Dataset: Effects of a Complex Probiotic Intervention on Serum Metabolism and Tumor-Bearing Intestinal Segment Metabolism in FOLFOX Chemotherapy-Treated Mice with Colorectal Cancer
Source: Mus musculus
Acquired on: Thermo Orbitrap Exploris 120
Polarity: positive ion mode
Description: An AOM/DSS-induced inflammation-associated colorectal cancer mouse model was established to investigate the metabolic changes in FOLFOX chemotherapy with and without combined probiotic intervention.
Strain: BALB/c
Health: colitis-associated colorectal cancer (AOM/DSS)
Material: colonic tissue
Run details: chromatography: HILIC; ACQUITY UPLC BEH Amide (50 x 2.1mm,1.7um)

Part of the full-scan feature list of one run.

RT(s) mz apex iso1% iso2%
178 206.077 3.9e5 - -
178 117.068 3.7e5 - -
178 237.181 3.5e5 - -
178 246.145 3.4e5 - -
178 85.027 2.7e5 - -
178 277.046 2.4e5 - -
178 570.457 1.5e5 - -
179 274.049 5.7e5 - -
179 222.055 4.1e5 - -
179 526.431 2.2e5 - -
179 123.941 1.4e5 - -
179 160.045 1.1e5 - -
179 329.032 4.8e5 - -
179 323.039 4.5e5 - -
179 75.055 4.4e5 - -
179 259.249 2.1e5 - -
180 174.123 6.7e5 - -
180 366.987 1.9e5 - -
181 294.929 2.1e6 - -
181 196.952 5.6e5 - -
181 120.966 4.5e5 - -
181 350.896 4.3e5 - -
181 296.927 2.7e5 - -
181 514.840 2.2e5 - -
181 416.864 2.0e5 - -
181 141.913 1.8e5 - -
181 334.918 1.6e5 - -
181 277.104 1.4e5 - -
181 104.111 1.3e5 - -
181 380.924 1.3e5 - -
181 252.918 1.2e5 - -
181 119.118 1.4e6 - -
181 139.914 9.5e5 - -
181 274.909 5.5e5 - -
181 289.959 4.8e5 - -
181 183.005 4.5e5 - -
181 193.998 4.3e5 - -
181 193.980 3.6e5 - -
181 314.845 2.4e5 - -
181 396.790 2.2e5 - -
